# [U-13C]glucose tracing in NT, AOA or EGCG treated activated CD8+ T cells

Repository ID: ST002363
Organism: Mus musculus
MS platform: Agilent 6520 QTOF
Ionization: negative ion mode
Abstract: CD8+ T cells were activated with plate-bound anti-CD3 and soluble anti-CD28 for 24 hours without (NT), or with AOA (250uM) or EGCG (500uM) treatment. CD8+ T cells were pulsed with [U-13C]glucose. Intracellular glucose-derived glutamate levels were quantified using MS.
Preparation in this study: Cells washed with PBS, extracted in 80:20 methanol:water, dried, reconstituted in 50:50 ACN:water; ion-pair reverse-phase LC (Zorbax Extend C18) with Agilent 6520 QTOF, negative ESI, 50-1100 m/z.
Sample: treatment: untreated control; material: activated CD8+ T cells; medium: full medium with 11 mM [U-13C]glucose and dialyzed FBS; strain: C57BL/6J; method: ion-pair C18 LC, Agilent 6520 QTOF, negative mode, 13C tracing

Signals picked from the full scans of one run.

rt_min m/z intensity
1.72 144.993 5.6e3
1.74 269.139 6.4e3
1.76 194.988 2.0e4
1.76 195.810 4.8e3
1.76 197.807 5.5e3
1.77 130.992 1.2e4
1.77 131.070 5.4e3
1.79 143.034 9.4e3
1.79 112.986 3.7e5
1.79 68.995 8.8e4
1.79 165.019 4.1e4
1.80 149.994 4.8e4
1.81 248.973 2.1e5
1.81 192.049 8.9e4
1.81 333.092 7.1e4
1.81 289.101 3.6e4
1.81 103.040 1.2e4
1.81 276.995 1.1e4
1.81 309.000 1.0e4
1.81 326.998 8.0e3
1.81 291.002 7.6e3
1.81 307.001 7.3e3
1.81 351.003 7.0e3
1.81 341.004 6.8e3
1.81 359.002 6.6e3
1.81 274.997 6.5e3
1.81 220.996 6.5e3
1.81 182.994 6.4e3
1.81 331.009 6.0e3
1.81 337.000 5.9e3
1.81 268.998 5.9e3
1.81 286.998 5.8e3
1.81 301.003 5.8e3
1.81 232.995 5.8e3
1.81 228.999 5.7e3
1.81 257.002 5.7e3
1.81 385.000 5.6e3
1.81 289.007 5.4e3
1.81 377.007 5.4e3
1.81 427.013 5.3e3
1.81 352.999 5.2e3
1.81 176.038 5.2e3
1.81 373.006 5.2e3
1.81 387.004 5.2e3
1.81 419.007 5.2e3
1.81 321.003 5.1e3
1.81 405.006 5.1e3
1.81 361.007 5.1e3
1.81 355.004 5.1e3
1.81 433.008 4.9e3
1.81 423.008 4.9e3
1.81 395.012 4.9e3
1.81 541.023 4.9e3
1.82 307.195 5.3e4
1.82 351.221 2.3e4
1.82 226.996 1.4e4
1.82 321.210 1.4e4
1.82 285.000 1.1e4
1.82 317.006 1.1e4
1.82 463.018 9.9e3
1.82 431.014 9.6e3
1.82 399.009 9.2e3
1.82 267.008 8.8e3
1.82 334.999 8.7e3
1.82 481.011 8.6e3
1.82 513.017 8.5e3
1.82 381.013 8.5e3
1.82 349.011 8.4e3
1.82 367.004 8.1e3
1.82 259.001 8.1e3
1.82 449.008 8.0e3
1.82 531.009 7.6e3
1.82 563.016 7.4e3
1.82 495.021 7.3e3
1.82 499.007 7.2e3
1.82 417.003 7.2e3
1.82 302.995 7.1e3
1.82 595.018 7.1e3
1.82 545.019 7.1e3
1.82 299.013 7.0e3
1.82 413.018 7.0e3
1.82 445.018 6.9e3
1.82 527.024 6.8e3
1.82 627.022 6.6e3
1.82 477.022 6.5e3
1.82 577.025 6.5e3
1.82 541.019 6.3e3
1.82 252.996 6.2e3
1.82 613.016 6.2e3
1.82 609.025 6.2e3
1.82 235.004 6.1e3
1.82 467.003 6.1e3
1.82 429.006 6.0e3
1.82 363.013 5.8e3
1.82 511.012 5.8e3
1.82 304.997 5.8e3
1.82 543.014 5.8e3
1.82 493.012 5.7e3
1.82 379.006 5.7e3
1.82 479.009 5.7e3
1.82 591.025 5.6e3
1.82 411.008 5.6e3
1.82 559.024 5.5e3
1.82 509.020 5.4e3
1.82 225.002 5.4e3
1.82 523.019 5.4e3
1.82 561.013 5.4e3
1.82 475.014 5.2e3
1.82 397.004 5.2e3
1.82 491.018 5.2e3
1.82 641.021 5.2e3
1.82 573.024 5.2e3
1.82 435.001 5.2e3
1.82 447.009 5.1e3
1.82 459.018 5.1e3
1.82 461.011 5.1e3
1.82 575.019 5.1e3
1.82 623.024 5.1e3
1.82 465.011 5.0e3
1.82 273.000 5.0e3
1.82 539.016 5.0e3
1.82 549.010 4.9e3
1.82 571.021 4.9e3
1.82 139.002 4.9e3
1.82 365.004 4.9e3
1.82 555.022 4.9e3
1.82 469.010 4.8e3
1.82 455.013 4.8e3
1.82 443.012 4.8e3
1.82 313.002 4.8e3
1.82 265.149 2.4e5
1.82 339.201 1.6e5
1.82 293.180 1.0e5
1.82 279.164 4.9e4
1.82 117.018 4.4e4
1.82 309.176 4.0e4
1.82 187.007 3.8e4
1.82 395.258 3.5e4
1.82 337.205 3.3e4
1.82 381.240 3.2e4
1.82 115.003 2.7e4
1.82 409.276 2.2e4
1.82 194.992 1.7e4
1.82 367.223 1.4e4
1.82 130.992 1.3e4
1.82 423.288 1.2e4
1.82 425.265 1.1e4
1.82 307.114 9.7e3
1.82 135.971 9.6e3
1.82 118.016 8.7e3
1.82 439.276 8.1e3
1.82 411.254 7.6e3
1.82 479.351 7.1e3
1.82 131.032 6.9e3
1.82 185.006 6.5e3
1.82 437.298 5.9e3
1.82 454.112 5.4e3
1.82 354.209 5.1e3
1.82 557.020 4.9e3
1.82 493.363 4.8e3
1.83 325.186 2.4e5
1.83 311.170 2.0e5
1.83 297.153 4.8e4
1.83 118.992 1.3e4
1.83 176.999 1.2e4
1.83 270.026 9.4e3
1.83 143.034 5.4e3
1.83 203.000 5.0e3
1.83 283.111 1.5e4
1.84 129.019 1.9e4
1.86 145.012 4.9e3
1.86 68.996 3.0e5
1.87 112.986 1.3e6
1.87 226.979 4.1e4
1.89 126.904 8.3e3
1.89 100.961 1.3e5
1.89 115.002 1.7e4
1.89 267.091 5.6e3
1.90 139.007 7.6e3
1.90 371.058 4.9e3
1.93 188.038 9.6e3
2.02 218.103 3.1e4
2.03 115.003 3.2e4
2.03 117.011 1.4e4
2.03 118.014 8.4e3
2.03 281.099 1.5e4
2.11 61.988 9.4e3
2.21 100.960 1.4e4
2.27 115.002 8.0e3
2.33 175.015 6.0e3
2.37 117.019 8.7e3
2.59 182.989 4.9e3
2.69 353.048 7.9e3
2.91 145.010 1.2e4
2.94 248.973 3.6e4
2.96 149.994 1.2e4
3.07 296.986 6.8e3
3.38 194.990 9.0e3
3.38 244.993 5.0e3
3.39 226.993 7.5e3
3.41 130.993 6.1e3
3.44 176.999 5.1e3
3.48 133.050 1.8e4
3.57 218.103 2.6e4
3.57 307.112 8.4e3
3.59 119.034 9.1e3
3.68 113.078 4.3e4
3.69 226.984 1.1e4
3.69 339.200 5.7e3
3.69 325.185 1.2e4
3.71 311.169 1.3e4
3.72 297.153 5.0e3
3.75 128.035 4.3e5
3.75 257.078 2.5e4
3.77 247.063 1.5e4
3.85 100.960 5.6e4
3.85 147.029 3.1e4
3.85 61.988 1.2e4
3.90 233.048 1.2e4
3.90 447.135 1.1e4
3.90 235.054 5.9e3
4.02 371.060 1.3e4
4.03 277.029 1.2e4
4.03 279.036 5.9e3
4.04 278.033 8.4e3
4.04 276.028 5.7e3
4.04 275.022 1.1e4
4.06 136.024 3.3e4
4.07 137.027 1.3e4
4.09 135.021 5.5e4
4.12 133.014 1.3e5
4.13 175.016 4.6e4
4.13 353.049 2.5e4
4.13 130.022 1.4e4
4.13 173.009 1.4e4
4.13 132.029 7.1e3
4.13 177.022 2.0e4
4.13 178.025 1.2e4
4.13 176.019 1.1e4
4.13 129.019 5.2e3
4.14 115.003 9.5e3
4.15 134.017 2.1e4
4.17 112.986 3.1e5
4.18 68.996 7.8e4
4.21 174.040 5.8e3
4.22 447.135 1.2e5
4.24 113.989 7.7e3
4.32 528.274 5.3e3
4.34 273.127 1.6e4
4.44 270.947 5.5e3
4.45 375.604 4.8e3
4.46 272.945 5.1e3
4.47 528.273 8.5e3
4.47 531.284 4.9e3
4.57 568.361 2.0e4
4.58 498.289 8.4e3
4.58 566.346 1.9e4
4.58 177.039 5.1e3
4.62 540.330 4.5e4
4.62 543.341 8.8e3
4.66 480.308 4.9e3
4.66 568.361 1.8e4
4.68 566.346 2.0e4
4.70 175.024 5.5e3
4.71 540.330 4.6e4
4.71 543.340 8.6e3
4.73 149.045 1.5e4
4.77 966.001 6.3e3
4.86 135.030 8.5e3
4.99 1033.988 7.4e3
5.01 265.048 8.9e3
5.01 139.043 7.3e3
5.03 524.249 6.7e3
5.08 524.244 7.9e3
5.10 289.070 1.2e4
5.10 271.057 5.8e3
5.13 157.036 1.6e4
5.17 130.087 1.2e4
5.19 124.991 2.7e4
5.20 196.070 1.0e4
5.23 195.033 2.8e4
5.23 193.026 6.1e4
5.23 191.019 3.2e4
5.23 194.029 1.5e4
5.23 160.841 6.6e3
5.23 197.039 6.3e3
5.23 196.036 1.5e4
5.33 622.299 7.3e3
5.33 619.289 4.8e3
5.36 179.056 1.3e4
5.36 955.974 1.2e4
5.40 622.300 6.0e3
5.41 162.839 6.4e3
5.44 197.808 3.0e4
5.45 195.811 2.4e4
5.53 112.896 2.8e4
5.53 110.899 1.4e5
5.53 332.699 3.8e4
5.53 334.696 3.2e4
5.53 330.702 2.1e4
5.53 256.768 2.1e4
5.53 778.296 1.0e4
5.53 708.356 9.3e3
5.53 784.288 6.8e3
5.53 854.226 6.7e3
5.53 486.557 6.6e3
5.53 702.365 6.1e3
5.53 482.562 2.0e4
5.53 260.763 1.8e4
5.53 406.631 1.6e4
5.53 780.293 1.4e4
5.53 630.428 1.4e4
5.53 554.498 1.2e4
5.53 182.835 1.2e4
5.53 634.423 8.8e3
5.53 410.627 8.8e3
5.53 628.432 8.7e3
5.53 560.491 8.1e3
5.53 404.634 6.6e3
5.53 478.567 6.4e3
5.53 262.760 6.1e3
5.53 710.355 5.2e3
5.54 108.902 1.9e5
5.54 258.765 3.0e4
5.54 480.565 1.8e4
5.54 556.495 1.7e4
5.54 408.629 1.6e4
5.54 484.560 1.4e4
5.54 184.832 1.4e4
5.54 1004.090 1.3e4
5.54 706.359 1.3e4
5.54 1002.093 1.2e4
5.54 704.362 1.1e4
5.54 1008.086 7.8e3
5.54 856.224 5.7e3
5.54 558.493 1.5e4
5.54 632.426 1.3e4
5.54 336.693 1.3e4
5.54 1000.095 7.3e3
5.54 186.829 5.9e3
5.61 118.931 8.3e3
5.78 195.811 1.9e4
5.78 199.805 1.2e4
5.78 160.841 1.0e4
5.79 197.808 2.5e4
5.79 162.839 1.0e4
5.81 112.986 1.3e5
5.81 68.996 3.0e4
5.82 955.975 1.2e4
5.88 852.387 9.3e3
5.88 616.555 1.0e4
5.88 912.343 6.5e3
5.89 150.887 3.1e4
5.89 330.755 1.1e4
5.89 1028.261 7.8e3
5.89 734.471 7.2e3
5.89 968.305 6.8e3
5.89 910.345 5.7e3
5.89 386.717 1.8e4
5.89 324.763 1.5e4
5.89 736.468 1.0e4
5.89 448.669 6.3e3
5.89 649.530 5.7e3
5.90 208.845 1.9e4
5.90 500.637 1.8e4
5.90 972.300 6.9e3
5.90 648.532 5.8e3
5.90 790.432 5.6e3
5.90 1032.258 5.1e3
5.90 268.802 8.0e4
5.90 270.799 4.9e4
5.90 266.805 4.9e4
5.90 442.679 2.1e4
5.90 560.594 2.1e4
5.90 794.427 1.8e4
5.90 558.596 1.4e4
5.90 792.430 1.3e4
5.90 854.384 9.0e3
5.90 382.722 8.4e3
5.90 440.681 8.2e3
5.90 674.514 6.5e3
5.90 498.640 6.0e3
5.90 152.884 3.1e4
5.90 502.635 2.4e4
5.90 618.553 1.8e4
5.90 504.632 1.7e4
5.90 272.795 1.6e4
5.90 446.673 1.5e4
5.90 678.509 1.5e4
5.90 676.512 1.3e4
5.90 622.548 1.2e4
5.90 154.881 1.1e4
5.90 798.423 1.0e4
5.90 388.713 9.4e3
5.90 850.390 6.1e3
5.90 800.427 5.2e3
5.91 94.925 5.2e4
5.91 326.761 3.1e4
5.91 210.843 2.6e4
5.91 444.675 2.5e4
